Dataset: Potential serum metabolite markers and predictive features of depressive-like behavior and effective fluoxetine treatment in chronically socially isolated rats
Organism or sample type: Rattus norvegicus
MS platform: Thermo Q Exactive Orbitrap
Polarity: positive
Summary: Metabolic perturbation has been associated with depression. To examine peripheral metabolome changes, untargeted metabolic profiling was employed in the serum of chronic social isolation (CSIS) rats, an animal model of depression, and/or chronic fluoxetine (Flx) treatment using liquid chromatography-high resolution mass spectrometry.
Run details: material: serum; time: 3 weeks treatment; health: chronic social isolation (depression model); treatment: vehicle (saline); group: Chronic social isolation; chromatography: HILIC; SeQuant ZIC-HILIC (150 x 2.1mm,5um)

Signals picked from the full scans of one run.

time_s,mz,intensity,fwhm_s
313,247.1283,6.6e5,17
313,171.0761,3.5e5,20
313,269.1101,2.8e5,17
313,247.0919,2.4e5,13
313,172.0601,1.6e5,17
313,214.1797,1.4e5,13
313,129.0656,1.3e5,20
313,267.0968,1.2e5,17
313,120.0442,1.1e5,17
313,187.1074,1.1e5,17
313,269.0737,1.1e5,13
313,115.0500,8.6e4,17
313,114.1276,4.4e4,30
313,338.3408,4.2e4,96
313,186.1484,4.0e4,17
313,169.0968,3.3e4,20
313,170.0809,3.3e4,33
313,143.0812,3.2e4,20
313,71.0127,3.2e4,133
313,208.0713,3.0e4,23
313,123.0804,2.8e4,93
313,142.0860,2.8e4,70
313,147.0762,2.8e4,13
313,238.1114,2.4e4,33
313,289.0785,2.2e4,13
313,303.2311,2.2e4,33
313,371.3142,1.9e4,43
313,154.0860,1.9e4,13
316,377.1446,8.8e5,20
316,116.0704,7.2e5,87
316,253.1176,3.0e5,23
316,137.1071,2.1e5,23
316,560.4298,1.5e5,20
316,294.1692,1.3e5,20
316,228.1954,1.1e5,43
316,162.0758,9.6e4,40
316,148.1118,9.4e4,20
316,190.1071,6.2e4,10
316,263.1093,6.1e4,20
316,384.3462,5.7e4,63
316,151.0961,4.1e4,90
316,274.1641,3.4e4,17
316,130.0609,3.1e4,63
316,206.0842,3.0e4,53
316,284.1308,3.0e4,17
316,85.0395,2.3e4,57
316,272.1851,2.3e4,30
316,87.0997,2.0e4,37
316,220.0998,2.0e4,20
316,304.1746,1.9e4,37
320,88.0391,6.4e5,90
320,124.1119,1.9e5,20
320,122.0268,1.4e5,127
320,138.0911,1.3e5,40
320,271.1282,1.1e5,23
320,399.1263,8.0e4,23
320,241.1276,5.1e4,23
320,188.1278,4.3e4,20
320,156.0652,3.4e4,27
320,395.1438,2.9e4,23
320,182.0809,2.8e4,40
323,90.0548,4.4e5,20
323,183.0683,3.7e5,17
323,453.2044,6.2e4,17
323,165.0577,4.8e4,13
323,230.0454,4.1e4,13
323,124.0584,2.3e4,23
323,306.0998,1.9e4,27
323,359.1588,1.8e4,17
326,158.1173,2.6e5,20
326,208.0637,1.6e5,30
326,267.0580,1.5e5,20
326,254.1105,1.1e5,23
326,538.4821,7.7e4,17
326,582.2895,5.4e4,17
326,160.1330,3.7e4,17
326,526.4821,3.4e4,13
326,126.0339,3.2e4,90
326,318.2267,3.1e4,17
326,185.0554,1.8e4,27
330,512.4665,2.8e5,17
330,223.1437,4.6e4,27
330,268.9694,2.8e4,13
330,315.9729,2.0e4,13
330,196.1692,1.9e4,13
333,232.1287,1.3e6,17
333,245.0762,9.7e5,17
333,281.1059,8.3e5,20
333,84.0572,4.6e5,13
333,215.1022,4.6e5,20
333,329.1269,4.2e5,23
333,489.1453,3.3e5,17
333,200.1641,2.8e5,33
333,225.0059,2.4e5,20
333,510.4506,2.1e5,17
333,180.0651,1.9e5,17
333,173.0917,1.9e5,17
333,145.0493,1.8e5,20
333,242.0321,1.7e5,20
333,394.1698,1.4e5,20
333,127.0863,1.2e5,20
333,83.0685,1.1e5,17
333,503.1277,7.4e4,17
333,498.4504,6.9e4,13
333,438.3566,6.8e4,13
333,559.1751,6.7e4,17
333,154.0607,6.5e4,13
333,262.1027,6.0e4,17
333,550.3913,5.9e4,17
333,258.2058,5.2e4,23
333,511.1276,5.2e4,17
333,293.1123,4.5e4,13
333,191.0448,3.6e4,23
333,508.4346,3.5e4,13
333,213.1230,3.3e4,27
333,259.0587,2.6e4,13
333,197.0917,2.5e4,23
333,207.1124,2.3e4,23
333,887.5591,2.2e4,70
333,165.0911,2.2e4,37
333,99.0633,2.2e4,120
333,158.1537,2.1e4,60
333,212.0949,2.1e4,53
336,144.9819,1.0e6,147
336,484.4348,1.3e5,17
336,126.0217,1.3e5,17
336,294.1265,1.0e5,17
336,182.0479,8.6e4,17
336,286.2005,5.9e4,17
336,482.4192,4.8e4,13
336,479.2196,4.5e4,27
336,256.1094,4.2e4,23
336,184.0366,4.0e4,20
336,585.2698,4.0e4,13
336,186.0757,3.5e4,33
336,263.0868,3.5e4,13
336,257.1124,3.2e4,40
336,202.0529,3.1e4,17
336,186.1120,2.5e4,23
336,83.0739,1.9e4,63
336,105.9532,1.8e4,87
340,163.0860,9.5e5,13
340,162.0547,8.2e5,17
340,74.0963,4.8e5,30
340,233.1126,4.4e5,20
340,454.3881,3.5e5,17
340,170.1172,1.8e5,53
340,456.4038,1.7e5,13
340,239.1171,1.2e5,13
340,476.3726,7.8e4,13
340,498.3236,6.5e4,17
340,250.0373,6.3e4,20
340,240.1952,5.1e4,13
340,222.1847,5.1e4,13
340,405.1831,5.0e4,13
340,263.9930,4.7e4,20
340,410.3253,4.5e4,13
340,81.0472,4.3e4,93
340,226.1796,4.0e4,17
340,280.0477,3.8e4,23
340,204.0296,3.8e4,17
340,152.1068,3.7e4,86
340,604.2737,3.3e4,13
343,146.0597,7.0e5,10
343,60.0446,5.9e5,20
343,379.1675,1.9e5,17
343,111.0915,1.4e5,17
343,123.0914,1.2e5,17
343,450.3576,1.2e5,23
343,440.3722,6.4e4,27
343,306.1802,5.4e4,13
343,600.4604,4.1e4,20
343,445.2870,3.0e4,20
343,114.0548,2.4e4,93
343,100.0721,2.1e4,77
343,498.2868,2.1e4,17
346,182.1536,3.3e5,17
346,452.3724,2.9e5,17
346,164.0896,2.9e5,13
346,533.3241,2.1e5,20
346,187.0862,1.3e5,13
346,442.3876,8.8e4,13
346,446.3246,5.7e4,17
346,134.0267,5.4e4,20
346,263.1017,3.3e4,13
346,121.0839,3.0e4,17
350,191.0771,1.3e6,13
350,213.0589,6.3e5,13
350,338.1653,5.1e5,20
350,210.0756,4.2e5,20
350,148.0714,1.6e5,13
350,350.1200,1.5e5,17
350,310.1295,1.0e5,27
350,208.0964,1.0e5,17
350,131.0449,9.7e4,10
350,85.0275,8.1e4,27
350,516.2970,4.7e4,17
350,480.2765,4.6e4,20
350,162.0910,3.9e4,37
350,129.1043,3.5e4,50
